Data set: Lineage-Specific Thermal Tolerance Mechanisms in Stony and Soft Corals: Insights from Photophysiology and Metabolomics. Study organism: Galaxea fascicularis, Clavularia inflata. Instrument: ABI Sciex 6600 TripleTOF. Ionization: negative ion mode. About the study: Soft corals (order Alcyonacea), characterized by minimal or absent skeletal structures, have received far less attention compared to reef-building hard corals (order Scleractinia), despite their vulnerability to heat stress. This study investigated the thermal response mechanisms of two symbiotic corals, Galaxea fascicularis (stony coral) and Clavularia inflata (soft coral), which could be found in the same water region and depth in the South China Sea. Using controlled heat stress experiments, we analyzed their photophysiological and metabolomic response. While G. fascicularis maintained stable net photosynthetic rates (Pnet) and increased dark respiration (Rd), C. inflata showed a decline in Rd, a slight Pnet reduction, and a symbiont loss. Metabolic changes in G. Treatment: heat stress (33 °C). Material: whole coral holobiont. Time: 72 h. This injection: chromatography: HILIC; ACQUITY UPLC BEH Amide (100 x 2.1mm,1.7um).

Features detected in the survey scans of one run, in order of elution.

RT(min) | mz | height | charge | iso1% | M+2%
0.76 | 151.015 | 1.3e6 | - | - | -
0.76 | 122.025 | 1.1e6 | - | - | -
0.77 | 309.207 | 1.1e7 | 1 | 25 | -
0.77 | 315.197 | 8.9e6 | - | - | -
0.77 | 311.223 | 8.0e6 | 1 | 31 | -
0.77 | 337.239 | 6.4e6 | - | - | -
0.77 | 361.202 | 5.9e6 | - | - | -
0.77 | 1071.712 | 5.7e6 | 1 | 74 | -
0.77 | 287.202 | 4.7e6 | - | - | -
0.77 | 345.171 | 3.8e6 | - | - | -
0.77 | 1069.698 | 3.5e6 | 1 | 65 | -
0.77 | 152.986 | 3.2e6 | - | - | -
0.77 | 210.023 | 2.9e6 | - | - | -
0.77 | 1045.696 | 2.6e6 | - | - | -
0.77 | 158.047 | 2.4e6 | - | - | -
0.77 | 551.252 | 2.3e6 | - | - | -
0.77 | 1095.714 | 2.3e6 | - | - | -
0.77 | 1075.740 | 2.2e6 | - | - | -
0.77 | 113.024 | 1.8e6 | - | - | -
0.77 | 265.217 | 1.8e6 | - | - | -
0.77 | 569.385 | 1.6e6 | - | - | -
0.77 | 150.056 | 1.6e6 | - | - | -
0.77 | 414.167 | 1.4e6 | - | - | -
0.78 | 80.917 | 1.0e7 | - | - | -
0.78 | 307.192 | 1.0e7 | 1 | 21 | -
0.78 | 841.513 | 8.6e6 | 1 | 58 | -
0.78 | 411.312 | 8.1e6 | - | - | -
0.78 | 371.259 | 5.9e6 | - | - | -
0.78 | 392.146 | 5.4e6 | - | - | -
0.78 | 831.475 | 4.9e6 | 1 | 53 | 35
0.78 | 830.470 | 4.7e6 | - | - | -
0.78 | 100.999 | 4.2e6 | - | - | -
0.78 | 1051.744 | 4.1e6 | 1 | 39 | -
0.78 | 1049.727 | 4.1e6 | 1 | 68 | -
0.78 | 829.465 | 3.5e6 | - | - | -
0.78 | 359.222 | 3.5e6 | - | - | -
0.78 | 203.021 | 3.2e6 | - | - | -
0.78 | 414.229 | 3.1e6 | - | - | -
0.78 | 836.496 | 3.0e6 | 1 | 71 | -
0.78 | 544.385 | 2.9e6 | - | - | -
0.78 | 1025.726 | 2.8e6 | - | - | -
0.78 | 1047.712 | 2.5e6 | 1 | 73 | -
0.78 | 523.258 | 2.4e6 | - | - | -
0.78 | 303.160 | 2.3e6 | - | - | -
0.78 | 114.934 | 1.9e6 | - | - | -
0.78 | 856.485 | 1.9e6 | - | - | -
0.78 | 94.981 | 1.8e6 | - | - | -
0.78 | 144.032 | 1.2e6 | - | - | -
0.79 | 239.202 | 8.8e6 | - | - | -
0.79 | 445.309 | 7.9e6 | - | - | -
0.79 | 839.498 | 7.3e6 | 1 | 53 | -
0.79 | 345.243 | 6.3e6 | - | - | -
0.79 | 87.020 | 6.0e6 | - | - | -
0.79 | 1023.713 | 4.6e6 | 1 | 53 | -
0.79 | 86.008 | 3.1e6 | - | - | -
0.79 | 261.186 | 3.1e6 | - | - | -
0.79 | 169.087 | 2.7e6 | - | - | -
0.79 | 346.246 | 2.5e6 | - | - | -
0.79 | 112.999 | 2.3e6 | - | - | -
0.79 | 157.052 | 2.3e6 | - | - | -
0.79 | 208.062 | 1.8e6 | - | - | -
0.79 | 171.103 | 1.8e6 | - | - | -
0.79 | 263.202 | 1.6e6 | - | - | -
0.79 | 263.165 | 1.3e6 | - | - | -
0.81 | 108.020 | 5.5e6 | - | - | -
0.81 | 803.451 | 5.3e6 | 1 | 56 | 61
0.81 | 295.301 | 4.4e6 | - | - | -
0.81 | 311.187 | 2.2e6 | - | - | -
0.81 | 511.291 | 2.2e6 | - | - | -
0.81 | 795.509 | 2.1e6 | 1 | 81 | -
0.81 | 419.207 | 2.1e6 | - | - | -
0.81 | 231.016 | 1.7e6 | - | - | -
0.81 | 88.004 | 1.6e6 | - | - | -
0.81 | 211.134 | 1.2e6 | - | - | -
0.81 | 195.041 | 1.1e6 | - | - | -
0.82 | 810.479 | 9.5e6 | 1 | 49 | -
0.82 | 418.263 | 8.4e6 | - | - | -
0.82 | 247.170 | 7.5e6 | - | - | -
0.82 | 429.277 | 7.2e6 | - | - | -
0.82 | 827.494 | 5.0e6 | - | - | -
0.82 | 769.489 | 4.6e6 | 1 | 34 | -
0.82 | 281.285 | 4.5e6 | - | - | -
0.82 | 812.495 | 4.3e6 | - | - | -
0.82 | 997.556 | 4.1e6 | 1 | 80 | 37
0.82 | 517.203 | 2.7e6 | - | - | -
0.82 | 119.025 | 1.6e6 | - | - | -
0.82 | 94.005 | 1.4e6 | - | - | -
0.82 | 168.031 | 1.4e6 | - | - | -
0.82 | 138.971 | 8.1e5 | - | - | -
0.83 | 106.041 | 8.4e6 | - | - | -
0.83 | 829.512 | 7.4e6 | 1 | 41 | -
0.83 | 129.056 | 6.7e6 | - | - | -
0.83 | 109.004 | 6.4e6 | - | - | -
0.83 | 373.275 | 5.1e6 | - | - | -
0.83 | 1173.756 | 4.2e6 | - | - | -
0.83 | 100.817 | 3.7e6 | - | - | -
0.83 | 112.004 | 3.6e6 | - | - | -
0.83 | 427.262 | 3.4e6 | - | - | -
0.83 | 341.212 | 2.9e6 | - | - | -
0.83 | 813.488 | 2.8e6 | - | - | -
